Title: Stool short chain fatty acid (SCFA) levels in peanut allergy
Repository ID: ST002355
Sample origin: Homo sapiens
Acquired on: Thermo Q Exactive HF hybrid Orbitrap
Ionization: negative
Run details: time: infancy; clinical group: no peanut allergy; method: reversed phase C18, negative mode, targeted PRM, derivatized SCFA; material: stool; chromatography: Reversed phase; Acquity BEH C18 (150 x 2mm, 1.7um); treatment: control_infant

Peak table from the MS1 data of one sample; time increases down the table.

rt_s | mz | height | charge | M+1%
643 | 426.983 | 1.0e4 | - | -
643 | 217.854 | 7.5e3 | - | -
643 | 286.097 | 1.2e4 | - | -
643 | 153.868 | 7.5e3 | - | -
643 | 365.045 | 7.2e3 | - | -
643 | 162.019 | 7.2e3 | - | -
643 | 251.015 | 6.2e3 | - | -
643 | 377.003 | 7.8e3 | - | -
643 | 293.180 | 7.5e3 | - | -
643 | 185.027 | 7.1e3 | - | -
643 | 297.037 | 6.3e3 | - | -
643 | 245.001 | 6.3e3 | - | -
644 | 174.915 | 7.4e3 | - | -
644 | 446.907 | 9.0e3 | - | -
644 | 377.045 | 7.4e3 | - | -
644 | 302.899 | 7.7e3 | - | -
644 | 368.979 | 7.7e3 | - | -
644 | 367.060 | 7.4e3 | - | -
644 | 475.023 | 6.6e3 | - | -
645 | 214.993 | 2.1e4 | - | -
645 | 315.182 | 1.6e4 | - | -
645 | 409.051 | 8.0e3 | - | -
645 | 405.001 | 7.9e3 | - | -
645 | 236.999 | 7.5e3 | - | -
645 | 265.890 | 1.0e4 | - | -
645 | 235.020 | 8.8e3 | - | -
645 | 248.080 | 8.1e3 | - | -
645 | 344.979 | 7.8e3 | - | -
645 | 361.050 | 7.2e3 | - | -
645 | 282.954 | 6.1e3 | - | -
645 | 295.022 | 1.0e4 | - | -
645 | 327.008 | 8.5e3 | - | -
645 | 257.026 | 7.9e3 | - | -
645 | 329.023 | 7.4e3 | - | -
645 | 236.979 | 6.8e3 | - | -
645 | 237.925 | 7.6e3 | - | -
645 | 258.981 | 6.9e3 | - | -
646 | 219.008 | 6.4e3 | - | -
646 | 334.994 | 8.6e3 | - | -
646 | 393.020 | 8.4e3 | - | -
646 | 229.874 | 8.2e3 | - | -
646 | 154.995 | 7.8e3 | - | -
646 | 315.064 | 7.5e3 | - | -
646 | 424.012 | 7.6e3 | - | -
646 | 322.995 | 7.5e3 | - | -
646 | 306.982 | 1.1e4 | - | -
646 | 247.020 | 8.4e3 | - | -
646 | 417.037 | 8.3e3 | - | -
647 | 299.017 | 9.1e3 | - | -
647 | 282.981 | 7.8e3 | - | -
647 | 248.996 | 7.4e3 | - | -
647 | 187.941 | 7.2e3 | - | -
647 | 254.990 | 7.0e3 | - | -
647 | 372.140 | 1.6e4 | - | -
647 | 390.168 | 1.1e4 | - | -
647 | 379.020 | 9.4e3 | - | -
647 | 221.903 | 6.8e3 | - | -
647 | 331.039 | 8.1e3 | - | -
647 | 475.023 | 7.6e3 | - | -
647 | 219.845 | 7.6e3 | - | -
647 | 285.001 | 7.5e3 | - | -
648 | 323.115 | 1.8e4 | - | -
648 | 449.044 | 7.6e3 | - | -
648 | 375.028 | 7.4e3 | - | -
648 | 394.976 | 9.7e3 | - | -
648 | 409.031 | 9.5e3 | - | -
648 | 485.005 | 7.5e3 | - | -
648 | 443.053 | 7.4e3 | - | -
649 | 449.151 | 1.5e4 | - | -
649 | 343.080 | 1.3e4 | - | -
649 | 188.887 | 8.8e3 | - | -
649 | 388.986 | 8.4e3 | - | -
649 | 162.019 | 8.4e3 | - | -
649 | 293.180 | 8.4e3 | - | -
649 | 425.006 | 7.4e3 | - | -
649 | 212.997 | 6.8e3 | - | -
649 | 203.844 | 8.6e3 | - | -
649 | 306.999 | 8.0e3 | - | -
649 | 477.018 | 7.5e3 | - | -
649 | 256.890 | 1.3e4 | - | -
649 | 345.038 | 7.1e3 | - | -
649 | 242.875 | 6.9e3 | - | -
650 | 274.042 | 2.0e4 | - | -
650 | 237.065 | 1.0e4 | - | -
650 | 377.045 | 7.3e3 | - | -
650 | 254.892 | 1.6e4 | - | -
650 | 466.998 | 8.4e3 | - | -
650 | 304.916 | 6.0e3 | - | -
650 | 187.133 | 1.2e4 | - | -
650 | 267.026 | 9.8e3 | - | -
650 | 305.119 | 9.8e3 | - | -
650 | 299.017 | 8.6e3 | - | -
650 | 302.987 | 1.4e4 | - | -
650 | 282.950 | 7.5e3 | - | -
650 | 447.048 | 6.5e3 | - | -
651 | 235.864 | 7.7e3 | - | -
651 | 216.937 | 7.1e3 | - | -
651 | 364.878 | 7.1e3 | - | -
651 | 351.124 | 1.6e4 | - | -
651 | 156.894 | 8.0e3 | - | -
651 | 187.018 | 7.6e3 | - | -
651 | 234.158 | 7.3e3 | - | -
651 | 234.934 | 7.1e3 | - | -
651 | 465.038 | 6.3e3 | - | -
651 | 278.134 | 1.6e4 | - | -
651 | 429.001 | 7.6e3 | - | -
651 | 161.913 | 6.6e3 | - | -
652 | 464.277 | 1.7e4 | - | -
652 | 434.992 | 8.7e3 | - | -
652 | 463.040 | 7.1e3 | - | -
652 | 324.140 | 1.7e4 | - | -
652 | 212.997 | 8.3e3 | - | -
652 | 319.023 | 8.1e3 | - | -
652 | 187.941 | 7.3e3 | - | -
652 | 290.987 | 6.3e3 | - | -
652 | 273.919 | 8.3e3 | - | -
652 | 344.997 | 6.7e3 | - | -
652 | 234.984 | 6.5e3 | - | -
653 | 234.912 | 8.9e3 | - | -
653 | 216.993 | 7.9e3 | - | -
653 | 381.036 | 7.6e3 | - | -
653 | 375.027 | 7.4e3 | - | -
653 | 230.909 | 6.9e3 | - | -
653 | 483.333 | 8.4e3 | - | -
653 | 329.043 | 7.8e3 | - | -
653 | 377.045 | 7.4e3 | - | -
653 | 393.020 | 7.1e3 | - | -
653 | 459.048 | 6.9e3 | - | -
653 | 361.050 | 6.1e3 | - | -
653 | 166.926 | 9.5e3 | - | -
653 | 499.021 | 6.8e3 | - | -
654 | 193.926 | 7.9e3 | - | -
654 | 166.014 | 6.6e3 | - | -
654 | 447.135 | 2.0e4 | - | -
654 | 322.994 | 9.1e3 | - | -
654 | 315.064 | 8.5e3 | - | -
654 | 282.950 | 8.3e3 | - | -
654 | 318.875 | 7.0e3 | - | -
654 | 304.916 | 6.9e3 | - | -
654 | 156.894 | 6.5e3 | - | -
654 | 265.142 | 1.1e4 | - | -
654 | 173.023 | 8.5e3 | - | -
654 | 219.845 | 7.4e3 | - | -
654 | 251.015 | 6.1e3 | - | -
655 | 237.015 | 7.9e3 | - | -
655 | 299.017 | 7.4e3 | - | -
655 | 216.993 | 7.1e3 | - | -
655 | 314.989 | 1.6e4 | - | -
655 | 212.997 | 6.5e3 | - | -
655 | 153.868 | 5.6e3 | - | -
655 | 330.900 | 9.7e3 | - | -
655 | 493.014 | 8.3e3 | - | -
655 | 273.919 | 7.6e3 | - | -
656 | 174.997 | 7.7e3 | - | -
656 | 285.001 | 6.7e3 | - | -
656 | 361.064 | 1.7e4 | - | -
656 | 365.061 | 5.9e3 | - | -
656 | 297.047 | 1.3e4 | - | -
656 | 315.058 | 8.2e3 | - | -
656 | 267.909 | 7.4e3 | - | -
656 | 335.054 | 7.4e3 | - | -
657 | 375.027 | 8.4e3 | - | -
657 | 327.028 | 7.9e3 | - | -
657 | 334.994 | 6.9e3 | - | -
657 | 269.053 | 2.0e4 | - | -
657 | 446.907 | 8.1e3 | - | -
657 | 166.926 | 7.7e3 | - | -
657 | 318.875 | 6.1e3 | - | -
657 | 242.034 | 1.2e4 | - | -
657 | 327.008 | 7.9e3 | - | -
658 | 237.925 | 7.2e3 | - | -
658 | 229.901 | 7.5e3 | - | -
658 | 463.040 | 6.8e3 | - | -
658 | 208.072 | 6.6e3 | - | -
658 | 234.158 | 6.0e3 | - | -
658 | 187.888 | 8.1e3 | - | -
659 | 409.031 | 9.4e3 | - | -
